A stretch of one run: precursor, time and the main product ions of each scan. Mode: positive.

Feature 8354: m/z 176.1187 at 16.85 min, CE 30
| m/z | rel. int. |
|---|---|
| 88.0225 | 6 |
| 118.0865 | 100 |
| 130.0664 | 5 |
| 132.9945 | 3 |
| 149.0253 | 4 |
| 176.1187 | 53 |

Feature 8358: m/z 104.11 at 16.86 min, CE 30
| m/z | rel. int. |
|---|---|
| 58.0659 | 15 |
| 60.0818 | 20 |
| 62.0496 | 9 |
| 64.0168 | 91 |
| 104.1074 | 100 |

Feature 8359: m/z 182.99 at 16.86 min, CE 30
| m/z | rel. int. |
|---|---|
| 56.9431 | 3 |
| 59.0614 | 5 |
| 69.0345 | 4 |
| 72.9380 | 12 |
| 90.9482 | 6 |
| 92.0397 | 3 |
| 113.9642 | 77 |
| 124.0866 | 4 |
| 125.0718 | 4 |
| 131.9745 | 100 |
| 141.9588 | 7 |
| 142.0848 | 3 |
| 154.9908 | 17 |
| 159.9693 | 37 |

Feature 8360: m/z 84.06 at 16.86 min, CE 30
| m/z | rel. int. |
|---|---|
| 53.6531 | 100 |
| 67.7108 | 88 |
| 80.4137 | 92 |

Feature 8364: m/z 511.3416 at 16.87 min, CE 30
| m/z | rel. int. |
|---|---|
| 69.9400 | 8 |
| 187.0396 | 100 |
| 259.7663 | 8 |
| 397.2736 | 11 |
| 511.3405 | 8 |

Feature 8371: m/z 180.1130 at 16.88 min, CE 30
| m/z | rel. int. |
|---|---|
| 74.0969 | 11 |
| 98.9845 | 24 |
| 113.0470 | 2 |
| 116.9719 | 11 |
| 121.0756 | 3 |
| 131.9749 | 2 |
| 138.1026 | 3 |
| 139.0975 | 3 |
| 139.9886 | 3 |
| 140.0681 | 100 |
| 161.0593 | 4 |
| 180.1133 | 9 |

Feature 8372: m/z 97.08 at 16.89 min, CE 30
| m/z | rel. int. |
|---|---|
| 56.0503 | 88 |
| 57.0455 | 3 |
| 57.0535 | 3 |
| 69.0452 | 1 |
| 70.0658 | 2 |
| 97.0762 | 100 |

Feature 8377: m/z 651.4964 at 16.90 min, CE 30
| m/z | rel. int. |
|---|---|
| 59.9136 | 18 |
| 120.0762 | 18 |
| 136.8451 | 18 |
| 196.8047 | 19 |
| 327.1963 | 100 |
| 397.2770 | 43 |
| 620.0378 | 20 |

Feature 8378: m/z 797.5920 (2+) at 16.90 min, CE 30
| m/z | rel. int. |
|---|---|
| 124.9995 | 4 |
| 146.9819 | 20 |
| 184.0733 | 100 |
| 185.0761 | 4 |
| 484.5020 | 1 |
| 603.5298 | 5 |
| 604.5413 | 1 |
| 620.1561 | 1 |
| 625.5136 | 12 |
| 626.5192 | 3 |
| 749.5102 | 4 |
| 1280.4186 | 1 |

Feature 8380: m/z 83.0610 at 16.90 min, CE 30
| m/z | rel. int. |
|---|---|
| 55.2094 | 48 |
| 83.0609 | 100 |

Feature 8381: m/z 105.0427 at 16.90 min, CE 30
| m/z | rel. int. |
|---|---|
| 58.0662 | 3 |
| 60.0816 | 11 |
| 64.0166 | 100 |
| 65.9557 | 2 |
| 93.9285 | 2 |

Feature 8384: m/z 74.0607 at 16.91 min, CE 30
| m/z | rel. int. |
|---|---|
| 56.0504 | 56 |
| 57.0344 | 28 |
| 57.0706 | 2 |
| 74.0607 | 100 |

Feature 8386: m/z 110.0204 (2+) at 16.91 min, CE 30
| m/z | rel. int. |
|---|---|
| 69.0457 | 5 |
| 70.0661 | 7 |
| 72.9379 | 2 |
| 77.9994 | 2 |
| 86.0073 | 2 |
| 86.5064 | 7 |
| 87.0048 | 100 |
| 87.5063 | 5 |
| 93.4178 | 1 |
| 95.5117 | 2 |
| 96.0103 | 41 |
| 98.5129 | 30 |
| 99.0139 | 2 |
| 110.0207 | 3 |
| 112.9676 | 1 |
| 113.9646 | 24 |
| 131.9747 | 19 |
| 154.9910 | 1 |

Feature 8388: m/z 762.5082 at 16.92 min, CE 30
| m/z | rel. int. |
|---|---|
| 86.0972 | 7 |
| 95.0865 | 1 |
| 120.9670 | 10 |
| 125.0005 | 3 |
| 164.0088 | 7 |
| 184.0739 | 100 |
| 185.0777 | 15 |
| 186.0783 | 3 |
| 599.5049 | 3 |
| 621.4850 | 4 |

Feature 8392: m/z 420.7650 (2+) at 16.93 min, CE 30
| m/z | rel. int. |
|---|---|
| 86.0972 | 66 |
| 114.0805 | 10 |
| 143.6329 | 12 |
| 163.0165 | 12 |
| 219.3114 | 10 |
| 233.6047 | 10 |
| 333.1519 | 17 |
| 335.1678 | 97 |
| 336.1689 | 20 |
| 374.1721 | 11 |
| 408.4942 | 10 |
| 455.9739 | 10 |
| 506.3623 | 100 |
| 507.3656 | 19 |
| 629.9684 | 10 |
| 692.8508 | 11 |
| 751.3791 | 13 |
| 784.2281 | 11 |

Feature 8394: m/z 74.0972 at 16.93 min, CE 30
| m/z | rel. int. |
|---|---|
| 55.9810 | 1 |
| 56.0505 | 19 |
| 57.0344 | 11 |
| 58.0294 | 1 |
| 74.0971 | 100 |

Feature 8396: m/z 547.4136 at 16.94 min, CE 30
| m/z | rel. int. |
|---|---|
| 59.0612 | 100 |
| 72.4931 | 1 |
| 111.9921 | 1 |
| 162.2296 | 1 |

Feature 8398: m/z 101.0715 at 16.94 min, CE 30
| m/z | rel. int. |
|---|---|
| 59.0614 | 22 |
| 60.0453 | 100 |
| 61.0486 | 2 |

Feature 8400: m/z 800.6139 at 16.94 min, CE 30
| m/z | rel. int. |
|---|---|
| 86.0971 | 7 |
| 125.0002 | 2 |
| 184.0735 | 100 |
| 185.0771 | 3 |

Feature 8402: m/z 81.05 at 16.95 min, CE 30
| m/z | rel. int. |
|---|---|
| 53.9984 | 7 |
| 54.0348 | 100 |
| 60.9786 | 6 |
| 73.8909 | 5 |
| 81.0538 | 36 |

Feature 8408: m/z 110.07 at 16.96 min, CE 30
| m/z | rel. int. |
|---|---|
| 69.0454 | 4 |
| 70.0662 | 6 |
| 72.9379 | 3 |
| 77.9994 | 4 |
| 86.0072 | 4 |
| 87.0047 | 100 |
| 93.0456 | 1 |
| 96.0102 | 30 |
| 99.0143 | 2 |
| 105.0152 | 2 |
| 110.0720 | 39 |

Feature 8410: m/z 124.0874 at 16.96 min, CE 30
| m/z | rel. int. |
|---|---|
| 83.0611 | 6 |
| 84.0453 | 3 |
| 107.0609 | 2 |
| 124.0873 | 100 |

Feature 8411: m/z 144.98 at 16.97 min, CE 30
| m/z | rel. int. |
|---|---|
| 59.0614 | 5 |
| 60.0453 | 1 |
| 62.9300 | 18 |
| 64.0167 | 3 |
| 80.9401 | 2 |
| 85.0402 | 1 |
| 103.9562 | 3 |
| 121.9666 | 100 |
| 122.9700 | 1 |
| 144.9827 | 16 |

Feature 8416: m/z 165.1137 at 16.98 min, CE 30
| m/z | rel. int. |
|---|---|
| 59.0614 | 4 |
| 66.0347 | 1 |
| 83.0611 | 9 |
| 92.1067 | 3 |
| 107.0609 | 38 |
| 123.0917 | 3 |
| 124.0872 | 100 |
| 125.0713 | 6 |
| 125.0829 | 15 |
| 147.0919 | 1 |
| 148.0869 | 58 |
| 149.0715 | 2 |
| 149.0818 | 2 |
| 149.0921 | 2 |
| 165.1136 | 35 |

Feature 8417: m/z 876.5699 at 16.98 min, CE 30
| m/z | rel. int. |
|---|---|
| 81.0709 | 4 |
| 86.0972 | 32 |
| 95.0862 | 4 |
| 123.1165 | 2 |
| 146.9821 | 100 |
| 150.8223 | 2 |
| 164.9930 | 3 |
| 184.0731 | 2 |
| 188.0092 | 3 |
| 465.2392 | 4 |
| 539.1011 | 2 |
| 567.8972 | 2 |
| 603.5354 | 25 |
| 604.5352 | 3 |
| 614.6424 | 3 |
| 625.5176 | 49 |
| 626.5134 | 10 |
| 749.5234 | 7 |

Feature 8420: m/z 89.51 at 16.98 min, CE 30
| m/z | rel. int. |
|---|---|
| 67.9053 | 14 |
| 72.0453 | 53 |
| 72.0816 | 100 |

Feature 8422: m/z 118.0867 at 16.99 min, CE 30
| m/z | rel. int. |
|---|---|
| 58.0659 | 6 |
| 59.0739 | 9 |
| 60.0453 | 20 |
| 72.0817 | 1 |
| 118.0866 | 100 |

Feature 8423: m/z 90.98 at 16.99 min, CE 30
| m/z | rel. int. |
|---|---|
| 50.4734 | 57 |
| 57.1398 | 50 |
| 62.9826 | 58 |
| 63.8097 | 65 |
| 72.0816 | 100 |

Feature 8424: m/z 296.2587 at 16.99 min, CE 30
| m/z | rel. int. |
|---|---|
| 56.0188 | 29 |
| 69.0706 | 62 |
| 78.0497 | 33 |
| 81.0708 | 48 |
| 83.0862 | 100 |
| 115.9043 | 31 |
| 164.9219 | 25 |

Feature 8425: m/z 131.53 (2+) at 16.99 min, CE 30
| m/z | rel. int. |
|---|---|
| 77.9993 | 6 |
| 87.0048 | 100 |
| 87.5061 | 7 |
| 88.0051 | 26 |
| 89.0027 | 8 |
| 90.9774 | 7 |
| 96.0101 | 22 |
| 97.0101 | 47 |
| 98.0078 | 15 |
| 98.5128 | 37 |
| 99.5127 | 34 |
| 100.5107 | 10 |
| 106.0152 | 6 |
| 108.5182 | 17 |
| 110.0204 | 10 |
| 111.0209 | 11 |
| 113.9643 | 13 |
| 133.9749 | 6 |

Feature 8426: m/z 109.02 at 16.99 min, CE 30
| m/z | rel. int. |
|---|---|
| 69.0455 | 2 |
| 77.9993 | 5 |
| 86.0071 | 9 |
| 87.0046 | 100 |
| 93.0455 | 1 |
| 96.0100 | 27 |

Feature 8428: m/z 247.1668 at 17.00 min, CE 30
| m/z | rel. int. |
|---|---|
| 124.0872 | 100 |
| 125.0914 | 3 |
| 148.0872 | 4 |
| 165.1134 | 3 |
| 189.1134 | 2 |
| 206.1408 | 2 |

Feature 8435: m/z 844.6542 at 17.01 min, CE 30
| m/z | rel. int. |
|---|---|
| 89.0719 | 87 |
| 99.0653 | 100 |
| 120.0098 | 92 |
| 275.1719 | 89 |
| 431.2681 | 90 |
| 516.1224 | 96 |
| 660.2948 | 94 |

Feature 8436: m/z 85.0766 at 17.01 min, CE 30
| m/z | rel. int. |
|---|---|
| 56.0501 | 100 |
| 70.0455 | 49 |

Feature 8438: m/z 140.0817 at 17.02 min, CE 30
| m/z | rel. int. |
|---|---|
| 57.0455 | 7 |
| 58.0295 | 16 |
| 71.0610 | 3 |
| 72.0449 | 3 |
| 81.0453 | 2 |
| 95.0607 | 1 |
| 97.0641 | 1 |
| 98.0478 | 1 |
| 98.0717 | 100 |
| 99.0556 | 26 |
| 99.0749 | 4 |
| 100.0399 | 1 |
| 100.0586 | 1 |
| 108.0685 | 2 |
| 113.0713 | 1 |
| 122.0717 | 47 |
| 123.0751 | 3 |
| 140.0817 | 54 |

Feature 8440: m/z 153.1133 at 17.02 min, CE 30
| m/z | rel. int. |
|---|---|
| 60.0453 | 1 |
| 70.0534 | 2 |
| 83.0612 | 7 |
| 85.0532 | 1 |
| 94.0535 | 4 |
| 97.0767 | 1 |
| 110.0720 | 45 |
| 111.0800 | 100 |
| 112.0834 | 4 |
| 112.0887 | 1 |
| 113.0716 | 2 |
| 122.0717 | 1 |
| 124.0875 | 3 |
| 135.0795 | 2 |
| 136.0875 | 2 |
| 138.0668 | 3 |

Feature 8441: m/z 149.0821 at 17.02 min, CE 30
| m/z | rel. int. |
|---|---|
| 66.0349 | 2 |
| 67.0301 | 100 |
| 68.0334 | 3 |
| 107.0610 | 5 |
| 108.0572 | 3 |
| 108.0689 | 16 |
| 109.0771 | 3 |
| 140.0584 | 4 |
| 149.0832 | 3 |

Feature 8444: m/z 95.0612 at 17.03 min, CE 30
| m/z | rel. int. |
|---|---|
| 52.0192 | 7 |
| 53.0271 | 5 |
| 54.0348 | 70 |
| 55.0302 | 11 |
| 55.0383 | 3 |
| 55.0426 | 5 |
| 66.0349 | 1 |
| 67.0301 | 1 |
| 67.0426 | 1 |
| 68.0505 | 7 |
| 69.0456 | 2 |
| 70.0297 | 5 |
| 81.0457 | 9 |
| 95.0612 | 100 |

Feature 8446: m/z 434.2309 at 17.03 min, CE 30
| m/z | rel. int. |
|---|---|
| 59.0321 | 12 |
| 61.0113 | 16 |
| 62.9905 | 5 |
| 73.0475 | 17 |
| 75.0268 | 23 |
| 77.0424 | 83 |
| 79.0218 | 28 |
| 83.0864 | 5 |
| 91.0581 | 100 |
| 93.0373 | 84 |
| 95.0164 | 4 |
| 97.1017 | 4 |
| 100.0582 | 5 |
| 105.0734 | 38 |
| 111.0476 | 4 |
| 114.0739 | 4 |
| 116.0529 | 4 |
| 119.0890 | 4 |

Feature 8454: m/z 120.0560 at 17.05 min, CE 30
| m/z | rel. int. |
|---|---|
| 52.0190 | 9 |
| 52.0316 | 3 |
| 54.0347 | 1 |
| 60.0453 | 11 |
| 66.0347 | 4 |
| 68.0502 | 4 |
| 79.0299 | 53 |
| 80.0330 | 3 |
| 80.0377 | 9 |
| 81.0455 | 81 |
| 93.0453 | 31 |
| 94.0533 | 1 |
| 106.0402 | 4 |
| 120.0557 | 100 |

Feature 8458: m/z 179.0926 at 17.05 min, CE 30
| m/z | rel. int. |
|---|---|
| 68.0504 | 3 |
| 69.0456 | 2 |
| 95.0609 | 18 |
| 96.0562 | 3 |
| 97.0401 | 3 |
| 110.0720 | 2 |
| 120.0559 | 4 |
| 137.0825 | 100 |
| 138.0677 | 2 |
| 138.0867 | 5 |
| 161.0819 | 2 |
| 179.0926 | 15 |

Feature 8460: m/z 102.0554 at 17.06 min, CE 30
| m/z | rel. int. |
|---|---|
| 60.0453 | 100 |
| 61.0403 | 2 |
| 61.0488 | 6 |

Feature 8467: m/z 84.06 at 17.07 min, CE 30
| m/z | rel. int. |
|---|---|
| 56.0504 | 29 |
| 57.0537 | 2 |
| 67.0300 | 1 |
| 69.0456 | 1 |
| 74.0971 | 1 |
| 84.0564 | 100 |

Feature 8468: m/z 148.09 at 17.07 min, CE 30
| m/z | rel. int. |
|---|---|
| 67.0299 | 100 |
| 105.0455 | 2 |
| 107.0610 | 2 |
| 108.0686 | 3 |
| 148.0872 | 3 |

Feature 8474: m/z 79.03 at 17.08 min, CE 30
| m/z | rel. int. |
|---|---|
| 52.0190 | 100 |
| 53.0030 | 10 |
| 53.0224 | 1 |
| 53.9982 | 1 |
| 54.0108 | 2 |
| 55.0187 | 8 |
| 79.0299 | 32 |

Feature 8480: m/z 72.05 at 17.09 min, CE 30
| m/z | rel. int. |
|---|---|
| 53.0029 | 8 |
| 54.0348 | 36 |
| 55.0189 | 100 |
| 55.0550 | 9 |
| 57.1214 | 8 |
| 58.0298 | 39 |
| 63.5365 | 8 |
| 65.8659 | 8 |
| 66.7447 | 8 |
| 70.0299 | 46 |

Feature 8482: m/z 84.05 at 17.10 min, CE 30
| m/z | rel. int. |
|---|---|
| 56.0505 | 100 |
| 57.0536 | 5 |
| 67.0297 | 4 |

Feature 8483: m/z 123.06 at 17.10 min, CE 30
| m/z | rel. int. |
|---|---|
| 81.0455 | 2 |
| 82.0534 | 100 |
| 83.0566 | 3 |

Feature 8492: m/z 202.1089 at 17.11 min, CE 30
| m/z | rel. int. |
|---|---|
| 68.0504 | 2 |
| 79.0301 | 1 |
| 93.0453 | 3 |
| 95.0609 | 1 |
| 119.0610 | 2 |
| 120.0559 | 8 |
| 121.0645 | 2 |
| 134.0715 | 2 |
| 149.0826 | 1 |
| 161.0826 | 100 |
| 162.0860 | 6 |
| 179.0932 | 13 |
| 202.1096 | 7 |

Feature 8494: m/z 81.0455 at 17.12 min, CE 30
| m/z | rel. int. |
|---|---|
| 54.0348 | 100 |
| 55.0382 | 2 |
| 81.0456 | 36 |

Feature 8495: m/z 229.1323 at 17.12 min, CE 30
| m/z | rel. int. |
|---|---|
| 65.0270 | 3 |
| 93.0455 | 2 |
| 106.0530 | 3 |
| 124.0636 | 2 |
| 139.0506 | 3 |
| 147.0792 | 13 |
| 165.0898 | 5 |
| 187.0985 | 26 |
| 188.1062 | 100 |
| 189.1099 | 6 |

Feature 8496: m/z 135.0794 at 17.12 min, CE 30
| m/z | rel. int. |
|---|---|
| 52.0190 | 3 |
| 53.0269 | 5 |
| 67.0427 | 2 |
| 68.0377 | 2 |
| 69.0218 | 4 |
| 83.0248 | 2 |
| 84.0326 | 6 |
| 93.0454 | 85 |
| 94.0534 | 100 |
| 95.0557 | 4 |
| 95.0619 | 2 |
| 135.0794 | 45 |

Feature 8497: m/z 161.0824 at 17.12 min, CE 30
| m/z | rel. int. |
|---|---|
| 54.0349 | 7 |
| 67.0300 | 5 |
| 68.0504 | 37 |
| 69.0455 | 5 |
| 79.0300 | 33 |
| 92.0501 | 6 |
| 93.0455 | 52 |
| 95.0609 | 13 |
| 96.0450 | 13 |
| 107.0607 | 4 |
| 108.0563 | 5 |
| 111.0558 | 7 |
| 119.0610 | 12 |
| 120.0559 | 100 |
| 121.0646 | 19 |
| 134.0717 | 13 |
| 138.0662 | 3 |
| 161.0826 | 75 |

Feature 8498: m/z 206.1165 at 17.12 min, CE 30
| m/z | rel. int. |
|---|---|
| 65.0270 | 4 |
| 106.0532 | 4 |
| 122.0720 | 5 |
| 123.0800 | 14 |
| 124.0632 | 2 |
| 137.0831 | 13 |
| 137.0944 | 2 |
| 139.0511 | 5 |
| 147.0798 | 15 |
| 150.0669 | 12 |
| 161.0829 | 4 |
| 163.0982 | 19 |
| 165.0896 | 12 |
| 179.0932 | 8 |
| 187.0983 | 29 |
| 188.1061 | 100 |
| 189.1094 | 9 |
| 206.1164 | 11 |

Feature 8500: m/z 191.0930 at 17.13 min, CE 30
| m/z | rel. int. |
|---|---|
| 52.0395 | 1 |
| 67.0298 | 78 |
| 68.0331 | 4 |
| 80.0500 | 2 |
| 85.0402 | 9 |
| 108.0558 | 11 |
| 109.9155 | 1 |
| 123.0793 | 3 |
| 132.0556 | 2 |
| 137.9084 | 1 |
| 141.0525 | 2 |
| 148.0748 | 1 |
| 149.0823 | 100 |
| 150.0861 | 10 |
| 173.0824 | 2 |
| 191.0931 | 6 |

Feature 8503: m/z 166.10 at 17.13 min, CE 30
| m/z | rel. int. |
|---|---|
| 124.0873 | 1 |
| 125.0824 | 100 |

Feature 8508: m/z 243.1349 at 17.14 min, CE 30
| m/z | rel. int. |
|---|---|
| 68.9856 | 1 |
| 120.0560 | 1 |
| 161.0823 | 56 |
| 162.0858 | 2 |
| 179.0928 | 33 |
| 180.0972 | 2 |
| 202.1090 | 100 |
| 203.1115 | 9 |
| 220.1190 | 33 |
| 221.1241 | 2 |

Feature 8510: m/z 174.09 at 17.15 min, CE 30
| m/z | rel. int. |
|---|---|
| 65.0269 | 8 |
| 83.0609 | 2 |
| 88.0220 | 1 |
| 92.0376 | 54 |
| 93.0407 | 3 |
| 94.0530 | 1 |
| 96.0323 | 1 |
| 106.0530 | 10 |
| 111.0554 | 1 |
| 130.0320 | 1 |
| 132.0557 | 2 |
| 133.0634 | 42 |
| 134.0703 | 1 |
| 147.0792 | 14 |
| 148.0832 | 1 |
| 174.0900 | 100 |

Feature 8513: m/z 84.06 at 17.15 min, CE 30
| m/z | rel. int. |
|---|---|
| 53.9643 | 1 |
| 56.0505 | 17 |
| 67.0303 | 1 |
| 69.0456 | 8 |
| 84.0565 | 100 |

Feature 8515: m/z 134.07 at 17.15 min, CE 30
| m/z | rel. int. |
|---|---|
| 52.0192 | 2 |
| 53.0270 | 2 |
| 56.0378 | 2 |
| 66.0348 | 2 |
| 67.0426 | 2 |
| 68.0378 | 1 |
| 69.0219 | 6 |
| 83.0250 | 3 |
| 84.0327 | 9 |
| 92.0377 | 2 |
| 93.0455 | 100 |
| 94.0534 | 93 |
| 95.0612 | 2 |
| 109.0404 | 1 |
| 111.0560 | 2 |
| 120.0562 | 1 |
| 132.0561 | 1 |
| 134.0717 | 57 |

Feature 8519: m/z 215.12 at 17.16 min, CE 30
| m/z | rel. int. |
|---|---|
| 60.9957 | 4 |
| 76.9274 | 4 |
| 132.0559 | 5 |
| 133.0633 | 5 |
| 134.0717 | 4 |
| 141.0002 | 14 |
| 158.0263 | 4 |
| 173.0824 | 34 |
| 174.0904 | 100 |
| 176.1054 | 4 |
| 198.0975 | 4 |

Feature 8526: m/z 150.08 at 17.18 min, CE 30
| m/z | rel. int. |
|---|---|
| 67.0300 | 100 |
| 68.0271 | 2 |
| 68.0332 | 8 |
| 108.0561 | 2 |

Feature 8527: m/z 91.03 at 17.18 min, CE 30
| m/z | rel. int. |
|---|---|
| 52.0191 | 100 |
| 64.0191 | 10 |
| 65.0269 | 9 |
| 66.0220 | 4 |
| 91.0297 | 59 |

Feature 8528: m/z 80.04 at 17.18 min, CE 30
| m/z | rel. int. |
|---|---|
| 52.0191 | 2 |
| 53.9984 | 2 |
| 54.0347 | 100 |
| 80.0377 | 3 |

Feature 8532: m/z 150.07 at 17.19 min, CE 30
| m/z | rel. int. |
|---|---|
| 67.0299 | 100 |
| 68.0270 | 1 |
| 68.0332 | 7 |
| 108.0561 | 2 |

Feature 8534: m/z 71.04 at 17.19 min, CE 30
| m/z | rel. int. |
|---|---|
| 52.0188 | 4 |
| 53.0031 | 21 |
| 55.0187 | 59 |
| 66.8522 | 3 |
| 67.6769 | 3 |
| 71.0372 | 100 |

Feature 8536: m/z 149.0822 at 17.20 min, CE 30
| m/z | rel. int. |
|---|---|
| 67.0301 | 100 |
| 68.0333 | 2 |
| 108.0562 | 1 |

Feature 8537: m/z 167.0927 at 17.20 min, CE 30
| m/z | rel. int. |
|---|---|
| 84.0567 | 1 |
| 125.0827 | 100 |
| 126.0864 | 5 |
| 167.0934 | 7 |

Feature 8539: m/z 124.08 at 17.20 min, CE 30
| m/z | rel. int. |
|---|---|
| 82.0535 | 100 |
| 83.0568 | 10 |
| 83.0608 | 2 |

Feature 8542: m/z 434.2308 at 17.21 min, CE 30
| m/z | rel. int. |
|---|---|
| 61.0111 | 10 |
| 73.0475 | 10 |
| 75.0270 | 26 |
| 77.0424 | 72 |
| 79.0218 | 32 |
| 91.0582 | 100 |
| 93.0373 | 77 |
| 93.0632 | 5 |
| 105.0736 | 40 |
| 188.8657 | 6 |
| 204.2256 | 7 |

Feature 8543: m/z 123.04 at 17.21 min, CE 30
| m/z | rel. int. |
|---|---|
| 82.0534 | 100 |
| 83.0566 | 3 |

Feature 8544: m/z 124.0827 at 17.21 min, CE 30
| m/z | rel. int. |
|---|---|
| 82.0534 | 100 |
| 83.0502 | 2 |
| 83.0566 | 10 |
| 83.0607 | 2 |

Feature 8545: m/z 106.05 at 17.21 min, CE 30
| m/z | rel. int. |
|---|---|
| 53.0032 | 1 |
| 56.0504 | 3 |
| 64.0191 | 2 |
| 65.0268 | 1 |
| 66.0347 | 100 |
| 79.0549 | 2 |
| 91.0299 | 5 |

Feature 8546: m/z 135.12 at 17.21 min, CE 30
| m/z | rel. int. |
|---|---|
| 53.0269 | 3 |
| 56.0377 | 1 |
| 67.0425 | 1 |
| 68.0377 | 2 |
| 69.0218 | 3 |
| 83.0247 | 1 |
| 84.0324 | 9 |
| 93.0452 | 93 |
| 94.0532 | 100 |
| 95.0556 | 5 |
| 95.0610 | 3 |

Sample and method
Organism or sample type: Zea mays
Acquired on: Thermo Q Exactive Orbitrap
Study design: Maize plants were grown under different temperature regimes (normal, hot day, hot day and hot night). Developing kernels were sampled at several days after pollination.
Sample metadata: material: Maize kernel; method: positive mode; treatment: control temperature (normal day / normal night); time: 16 days after pollination; chromatography: Reversed phase; ACE Excel 2 C18-PFP (100 x 2.1mm, 2um)
Dataset: 2014 Biotron Experiment Metabolites
